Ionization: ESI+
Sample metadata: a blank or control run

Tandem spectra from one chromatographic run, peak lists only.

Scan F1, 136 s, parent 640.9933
m/z,relative abundance
202.9967,50
229.9178,100
255.0221,60
260.0365,73
262.1435,46
290.1005,46
300.9920,60
313.9978,69
337.1662,48
350.9388,73
351.0162,56
373.9902,48
386.0004,48
396.9677,48
403.9695,44
471.0963,58
588.9750,60
614.0552,50

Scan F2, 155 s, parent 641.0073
m/z,relative abundance
155.0676,53
168.9457,42
177.0547,40
190.0852,27
260.9419,38
269.9351,30
292.1109,28
313.9341,30
404.0222,32
414.8010,38
428.0153,33
437.9892,47
443.0977,37
463.1133,30
471.1987,58
478.5104,30
479.0701,42
602.0463,100

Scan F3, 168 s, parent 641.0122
m/z,relative abundance
149.0147,72
269.9556,51
329.0438,67
330.9796,100
340.0837,56
369.7905,64
382.9262,49
403.3570,62
415.2378,51
450.4563,77
457.0501,54
474.1576,59
483.0095,49
526.9048,56
532.4258,62
594.3753,54
602.0125,67
604.0192,67

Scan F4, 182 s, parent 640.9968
m/z,relative abundance
180.9747,41
248.9742,46
339.0811,39
395.9203,35
410.1647,28
435.9897,34
437.0323,31
470.1185,41
471.9764,32
507.5161,38
529.9924,55
532.5028,47
562.0158,36
566.9874,30
601.8849,43
602.0441,100
619.9834,34
621.9854,38

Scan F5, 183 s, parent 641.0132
m/z,relative abundance
254.0884,50
266.8861,33
281.0375,46
283.1389,39
290.0070,31
332.3303,36
351.9478,34
413.9979,40
432.4586,44
440.4898,36
452.0383,33
537.5269,36
568.5908,39
582.0206,31
591.6747,36
602.0138,100
618.0162,37
641.0054,100

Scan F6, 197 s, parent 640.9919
m/z,relative abundance
113.0596,27
185.0828,21
194.9952,24
210.0526,20
219.9899,21
309.9918,26
336.6844,36
369.9934,20
420.9231,20
435.0033,20
436.0688,23
501.2947,31
516.5190,27
540.0171,21
544.2831,23
592.9998,26
602.0247,100
622.0338,21

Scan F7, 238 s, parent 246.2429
m/z,relative abundance
106.0867,5
135.0761,9
143.1002,5
149.0077,5
155.0041,15
175.0690,7
188.1445,8
189.0515,4
193.1594,8
217.0803,7
228.2379,5
238.9332,6
246.2440,100

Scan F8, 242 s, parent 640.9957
m/z,relative abundance
163.1037,57
234.1172,77
258.9115,52
292.0236,52
298.9749,52
347.1242,70
359.9943,55
399.0653,57
399.9480,59
453.3531,59
457.0590,64
526.6133,68
565.0391,59
582.2048,84
592.1716,77
596.5764,77
598.3466,64
609.7059,100

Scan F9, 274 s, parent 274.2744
m/z,relative abundance
106.0846,3
157.1006,4
167.0364,6
179.0016,4
199.0070,4
213.0084,4
215.0552,3
234.0745,3
239.8732,3
242.7529,3
247.1968,6
256.2599,12
257.2655,6
274.2757,100

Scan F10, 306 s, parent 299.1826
m/z,relative abundance
95.0845,6
110.0123,10
134.9751,7
150.0119,9
161.0977,5
180.9549,8
182.9248,6
193.9787,8
195.1340,6
214.0435,11
217.0292,10
231.9550,12
233.1730,5
253.1750,32
260.0948,9
279.2391,7
297.2392,7
299.1813,100

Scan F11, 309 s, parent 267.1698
m/z,relative abundance
83.0222,66
99.0458,69
125.0243,60
140.0331,69
149.0116,80
158.9965,69
186.1198,63
190.0135,63
191.1796,71
201.0354,100
208.9259,57
216.9974,57
218.0765,60
227.0315,74
233.0713,57
234.0341,71
238.1221,83
265.1409,60

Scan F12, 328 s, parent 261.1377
m/z,relative abundance
80.9470,42
136.9250,66
158.0762,55
195.0414,55
197.1158,76
203.0196,60
207.0102,100
213.9691,42
224.0150,66
245.0256,55
259.1211,53

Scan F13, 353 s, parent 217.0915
m/z,relative abundance
128.9825,97
129.9762,66
146.9981,62
147.0263,81
171.0001,81
174.1146,72
175.0213,59
177.0135,100
188.1079,69
192.9925,75
200.0700,69
208.0869,78
209.0155,78

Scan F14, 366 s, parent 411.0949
m/z,relative abundance
165.9719,9
167.0035,7
184.0737,8
205.0076,8
225.1334,12
227.1793,9
229.0238,8
257.0433,8
275.1497,10
288.0737,7
299.0505,9
303.2237,10
303.9630,10
334.0601,9
338.9436,9
380.9680,7
389.0109,7
411.0898,100

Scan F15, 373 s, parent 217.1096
m/z,relative abundance
90.9753,69
98.9203,97
133.9258,53
149.0716,56
183.0164,78
201.0138,100
211.0157,75

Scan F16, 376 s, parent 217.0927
m/z,relative abundance
105.0401,51
128.9856,81
146.9954,78
165.0196,100
177.0173,76
203.1020,51

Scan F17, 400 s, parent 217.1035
m/z,relative abundance
98.0672,10
133.9245,6
159.1000,14
181.0876,6
197.0093,5
217.1045,100

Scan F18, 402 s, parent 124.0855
m/z,relative abundance
84.9604,6
113.9648,5
115.9658,7
124.0859,100

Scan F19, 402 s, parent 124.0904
m/z,relative abundance
79.0555,68
84.0548,55
84.9644,43
99.9473,100
111.0172,51
113.9551,49
117.9461,64

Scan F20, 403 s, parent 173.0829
m/z,relative abundance
100.9919,65
118.9073,43
131.9255,100
133.9279,95
169.9512,63

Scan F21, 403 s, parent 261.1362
m/z,relative abundance
124.0357,7
174.8992,7
201.0453,10
201.0723,8
202.8682,7
220.7957,6
221.0229,8
221.2059,9
259.1627,6
261.1335,100

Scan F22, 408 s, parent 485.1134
m/z,relative abundance
122.0642,5
195.1001,8
209.0280,5
209.0794,6
260.8766,6
333.8673,5
347.1751,6
357.0653,9
359.0540,8
363.1822,5
386.1436,5
390.9857,6
403.9873,5
421.1968,13
424.9804,5
467.0341,6
482.3199,7
485.1090,100

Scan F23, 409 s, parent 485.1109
m/z,relative abundance
109.1013,3
129.0306,4
181.0856,3
208.0244,4
224.0577,4
225.0319,3
225.0550,4
226.0263,4
227.0549,3
242.9812,4
272.9310,4
299.0772,6
300.0878,5
309.1656,4
373.1108,3
445.1791,6
483.3549,5
485.1156,100

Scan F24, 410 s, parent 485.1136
m/z,relative abundance
80.9526,8
126.0557,5
184.0631,6
210.0814,5
226.0565,7
240.2670,4
299.0450,5
304.9550,6
352.1867,7
361.0685,5
405.0031,4
415.0264,6
431.2166,5
443.1936,6
445.2535,6
482.8060,5
483.3037,7
485.1136,100

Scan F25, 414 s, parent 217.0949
m/z,relative abundance
97.9922,100
112.0849,63
115.0732,30
134.1066,32
150.1009,50
153.9361,43
158.9967,39
160.9853,43

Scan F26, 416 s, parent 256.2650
m/z,relative abundance
133.0954,6
211.1323,5
213.0792,5
230.1667,5
237.1159,5
239.1471,4
254.0138,4
254.1062,4
256.2624,100

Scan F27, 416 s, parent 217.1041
m/z,relative abundance
153.9483,8
176.9417,6
217.1053,100

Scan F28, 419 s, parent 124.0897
m/z,relative abundance
96.0735,100

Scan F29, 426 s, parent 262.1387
m/z,relative abundance
80.9466,43
126.0326,100
205.0568,70
207.1368,62
217.0965,46
235.0986,62
243.0048,68

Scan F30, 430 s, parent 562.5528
m/z,relative abundance
259.0571,21
281.2912,100
281.3211,24
282.2828,64
301.8992,21
321.2075,23
323.2039,20
324.9987,20
343.2214,24
343.2701,30
437.2115,22
471.0196,30
481.3811,31
506.1191,23
529.1083,21
559.2746,21
559.3806,41
560.3024,22

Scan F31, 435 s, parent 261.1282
m/z,relative abundance
259.1320,100

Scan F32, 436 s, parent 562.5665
m/z,relative abundance
133.0893,4
166.0619,4
173.0764,4
180.1081,4
255.1711,4
261.0662,5
281.2919,19
282.2816,12
283.2892,7
310.3157,4
354.0991,4
381.1711,5
400.8160,4
434.2469,4
519.3113,5
543.0156,5
560.5490,4
562.5695,100

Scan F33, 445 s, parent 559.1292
m/z,relative abundance
193.0445,12
213.0058,8
225.0428,11
229.1729,8
231.0389,8
258.9763,10
267.9962,9
281.2945,30
282.2805,19
295.1330,8
357.0776,9
373.0945,12
437.7456,8
466.9610,9
503.0364,8
543.3824,9
557.2907,11
559.1333,100

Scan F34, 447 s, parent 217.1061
m/z,relative abundance
166.9804,7
217.1034,100

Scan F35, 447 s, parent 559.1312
m/z,relative abundance
192.0023,3
218.1212,3
225.0505,3
226.0437,3
241.9979,4
281.2929,6
282.2811,9
373.1059,3
374.1005,3
384.1185,3
426.2229,3
524.9433,3
542.3054,3
556.4141,4
557.2482,3
557.2818,4
557.3972,4
559.1323,100

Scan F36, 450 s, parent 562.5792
m/z,relative abundance
133.0829,6
202.8584,6
265.1369,8
275.1102,6
281.2960,91
282.2813,49
283.2845,18
305.0893,6
334.9795,11
433.8734,8
439.0193,5
439.2585,7
493.4136,9
559.1106,16
559.3912,8
560.1433,7
560.4507,6
562.5716,100

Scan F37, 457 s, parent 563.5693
m/z,relative abundance
98.9829,13
141.0971,12
207.0260,13
231.0519,11
255.0656,14
278.9860,11
281.2611,10
281.2977,100
282.2286,13
282.2794,78
324.3381,10
379.0644,11
425.3632,10
437.1445,11
461.2647,13
501.4371,15
522.9511,14
561.6434,17

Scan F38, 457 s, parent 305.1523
m/z,relative abundance
99.9851,7
149.0586,11
168.1386,6
176.9851,9
182.8993,7
247.9762,6
248.1006,5
249.1459,8
303.1687,8
305.1561,100

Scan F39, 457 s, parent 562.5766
m/z,relative abundance
124.0807,9
137.0573,14
281.0985,11
281.2964,100
282.2845,67
283.2865,18
409.1864,9
416.1951,11
510.7848,12
511.6824,8
559.1481,9

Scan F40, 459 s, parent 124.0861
m/z,relative abundance
83.0623,6
107.0631,3
124.0870,100

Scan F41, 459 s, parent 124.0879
m/z,relative abundance
113.9653,4
115.9604,5
124.0863,100

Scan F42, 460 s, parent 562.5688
m/z,relative abundance
177.1153,9
209.0781,6
281.2952,34
282.2919,37
283.2834,14
289.0204,7
291.1953,6
307.1725,6
319.1706,7
331.3166,8
367.0873,6
369.7757,6
411.3607,5
503.5189,6
512.6859,6
560.3817,6
560.5736,6
562.5681,100

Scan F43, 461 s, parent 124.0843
m/z,relative abundance
80.0489,3
95.0617,4
107.0564,3
124.0858,100

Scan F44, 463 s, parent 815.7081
m/z,relative abundance
85.1005,7
125.0032,9
159.0051,6
184.0714,100
185.0780,15
224.0201,7
225.1429,6
229.0430,5
331.1585,8
366.9056,5
381.1924,6
423.2039,7
449.2037,5
543.0800,5
752.9789,5
777.8834,5
779.3308,6
813.3529,6

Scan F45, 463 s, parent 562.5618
m/z,relative abundance
105.0695,6
115.1029,6
217.0767,14
281.2958,33
282.2414,6
282.2821,44
284.2865,11
285.8499,6
292.1212,7
299.2263,5
312.2594,6
343.2471,7
345.0487,6
357.2591,10
385.2145,7
562.5619,100

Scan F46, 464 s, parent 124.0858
m/z,relative abundance
83.0616,5
84.0433,3
108.0724,4
124.0868,100

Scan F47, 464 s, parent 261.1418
m/z,relative abundance
93.0683,77
158.9493,95
259.1503,100

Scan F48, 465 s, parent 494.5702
m/z,relative abundance
155.0690,87
229.0828,83
270.3070,100
282.2699,70
316.0365,70
348.9572,70
359.1989,74
401.3289,83
435.0254,83
440.2151,78

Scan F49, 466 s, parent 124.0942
m/z,relative abundance
83.0587,100
100.9414,66

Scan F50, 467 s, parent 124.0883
m/z,relative abundance
123.0559,4
123.0921,10
124.0549,3
124.0867,100

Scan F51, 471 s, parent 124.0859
m/z,relative abundance
84.0564,4
116.9685,11
124.0856,100

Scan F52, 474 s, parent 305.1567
m/z,relative abundance
113.0617,5
246.1371,6
269.8783,7
288.9009,5
303.1046,5
303.1428,4
303.1813,9
305.1575,100

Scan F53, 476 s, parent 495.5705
m/z,relative abundance
123.0360,6
123.0801,8
137.0427,9
193.1916,7
200.0942,7
209.0969,7
248.1015,10
270.3172,6
321.2382,11
356.7744,10
408.3715,6
479.0148,8
479.3480,6
493.5520,12
495.5710,100

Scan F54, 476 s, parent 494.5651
m/z,relative abundance
211.0305,4
214.8590,5
228.9380,8
259.1809,8
291.1589,6
323.1494,6
338.1737,5
379.1716,4
380.2067,5
383.3384,6
390.9785,5
409.9447,7
430.8287,6
451.3836,5
460.8057,5
492.5494,12
492.5844,9
494.5693,100

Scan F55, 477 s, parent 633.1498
m/z,relative abundance
148.9909,5
149.0432,7
155.0667,5
173.1290,6
215.1489,5
225.0627,6
281.0555,9
299.0683,7
302.0659,8
315.0088,7
353.9134,6
368.3403,6
371.0965,6
372.1006,10
373.0986,15
447.1206,8
594.3700,6
633.1476,100

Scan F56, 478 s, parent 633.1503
m/z,relative abundance
181.0530,2
223.0684,5
225.0423,5
225.0610,6
268.9914,3
281.0496,2
298.0838,4
299.0672,5
300.0585,3
356.0684,4
357.0606,9
371.1035,5
372.1010,8
373.0975,12
374.1096,6
446.1202,3
447.1126,4
633.1497,100

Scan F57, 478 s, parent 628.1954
m/z,relative abundance
207.0305,29
223.0642,60
224.0677,21
225.0463,52
281.0528,33
283.0481,13
285.0118,30
297.0794,30
299.0675,23
355.0713,80
356.0675,20
359.0244,14
371.1024,100
372.0929,15
373.0936,24
430.0883,13
445.1121,18
625.0369,21

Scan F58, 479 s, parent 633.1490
m/z,relative abundance
195.1048,2
207.0355,2
223.0700,3
224.0621,3
225.0619,5
286.0085,2
297.0882,3
301.0584,2
303.0575,2
307.0168,2
355.0718,2
371.1006,8
372.0988,4
373.1008,8
374.0998,4
447.1199,3
518.0579,2
633.1499,100

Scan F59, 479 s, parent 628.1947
m/z,relative abundance
175.1388,10
223.0626,29
224.0702,14
227.0194,11
266.9961,19
281.0497,17
286.0114,17
299.0555,23
355.0684,48
356.0758,11
357.0727,12
359.0305,16
371.1022,100
372.1015,31
373.0910,16
429.0960,12
445.1199,23
625.0735,29

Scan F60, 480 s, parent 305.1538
m/z,relative abundance
90.9896,5
225.9091,5
248.7524,5
284.8233,5
303.1463,4
305.1574,100
